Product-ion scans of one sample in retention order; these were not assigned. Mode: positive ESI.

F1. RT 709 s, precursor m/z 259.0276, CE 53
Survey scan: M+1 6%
| m/z | rel. int. |
|---|---|
| 191.040 | 100 |
| 173.030 | 6 |
| 62.982 | 2 |

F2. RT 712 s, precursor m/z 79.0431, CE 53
| m/z | rel. int. |
|---|---|
| 52.019 | 100 |
| 79.043 | 21 |
| 71.585 | 5 |
| 62.496 | 5 |

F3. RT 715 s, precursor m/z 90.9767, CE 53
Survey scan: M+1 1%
| m/z | rel. int. |
|---|---|
| 73.084 | 100 |
| 71.069 | 13 |
| 50.015 | 8 |

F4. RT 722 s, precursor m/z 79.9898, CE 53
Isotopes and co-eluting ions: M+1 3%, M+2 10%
| m/z | rel. int. |
|---|---|
| 55.974 | 100 |
| 59.043 | 98 |
| 52.018 | 90 |
| 50.659 | 76 |

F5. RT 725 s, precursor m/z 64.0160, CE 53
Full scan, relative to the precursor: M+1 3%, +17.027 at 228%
| m/z | rel. int. |
|---|---|
| 64.018 | 100 |
| 57.753 | 29 |

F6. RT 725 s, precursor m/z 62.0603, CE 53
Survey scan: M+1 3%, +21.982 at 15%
| m/z | rel. int. |
|---|---|
| 62.060 | 100 |
| 51.319 | 3 |
| 51.698 | 3 |

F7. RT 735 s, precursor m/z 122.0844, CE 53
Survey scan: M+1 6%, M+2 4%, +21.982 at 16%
| m/z | rel. int. |
|---|---|
| 77.091 | 100 |
| 59.068 | 38 |
| 60.305 | 6 |
| 90.198 | 5 |
| 71.955 | 5 |
| 117.752 | 5 |
| 97.359 | 5 |
| 97.379 | 5 |
| 119.172 | 5 |
| 61.402 | 5 |

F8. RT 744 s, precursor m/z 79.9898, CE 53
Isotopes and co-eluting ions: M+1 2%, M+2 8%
| m/z | rel. int. |
|---|---|
| 69.316 | 100 |
| 62.971 | 93 |
| 51.937 | 87 |
| 65.157 | 84 |
| 65.034 | 76 |

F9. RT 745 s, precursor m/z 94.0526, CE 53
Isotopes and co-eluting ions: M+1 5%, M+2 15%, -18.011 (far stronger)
| m/z | rel. int. |
|---|---|
| 94.053 | 100 |
| 52.019 | 90 |
| 68.985 | 65 |
| 54.034 | 65 |

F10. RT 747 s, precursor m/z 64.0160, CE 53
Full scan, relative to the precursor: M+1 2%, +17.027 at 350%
| m/z | rel. int. |
|---|---|
| 64.018 | 100 |
| 56.053 | 39 |

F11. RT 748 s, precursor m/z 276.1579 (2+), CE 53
| m/z | rel. int. |
|---|---|
| 276.158 | 100 |
| 72.081 | 36 |
| 265.086 | 17 |
| 131.129 | 16 |
| 263.069 | 15 |
| 178.078 | 13 |
| 98.060 | 13 |
| 291.066 | 13 |
| 114.103 | 12 |
| 55.055 | 11 |
| 189.070 | 9 |
| 219.081 | 7 |
| 395.208 | 7 |
| 60.056 | 7 |
| 246.635 | 7 |
| 115.054 | 7 |
| 97.076 | 6 |
| 267.646 | 5 |
| 92.004 | 5 |
| 247.076 | 5 |
| 207.081 | 5 |
| 179.086 | 4 |
| 218.073 | 4 |
| 157.108 | 4 |
| 190.078 | 4 |
| 107.049 | 4 |
| 181.065 | 3 |
| 235.075 | 3 |

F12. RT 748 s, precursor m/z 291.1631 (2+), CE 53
| m/z | rel. int. |
|---|---|
| 291.163 | 100 |
| 72.081 | 25 |
| 98.060 | 15 |
| 55.055 | 13 |
| 165.070 | 9 |
| 278.058 | 9 |
| 293.081 | 9 |
| 114.103 | 9 |
| 157.108 | 9 |
| 131.129 | 9 |
| 295.097 | 9 |
| 321.075 | 8 |
| 425.218 | 8 |
| 60.056 | 7 |
| 194.073 | 6 |
| 261.640 | 6 |
| 97.076 | 6 |
| 205.065 | 6 |
| 189.070 | 5 |
| 267.102 | 4 |
| 178.078 | 4 |
| 207.080 | 4 |
| 277.085 | 4 |
| 263.069 | 4 |
| 250.062 | 3 |
| 282.650 | 3 |
| 55.029 | 3 |
| 306.055 | 3 |

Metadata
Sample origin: Mus musculus
MS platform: Thermo Q Exactive Orbitrap
Time: 4 h after injection
Material: duodenum intestinal content
Treatment: vehicle (saline)
Run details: sample source: Intestinal content; treatment group: Vehicle
Dataset: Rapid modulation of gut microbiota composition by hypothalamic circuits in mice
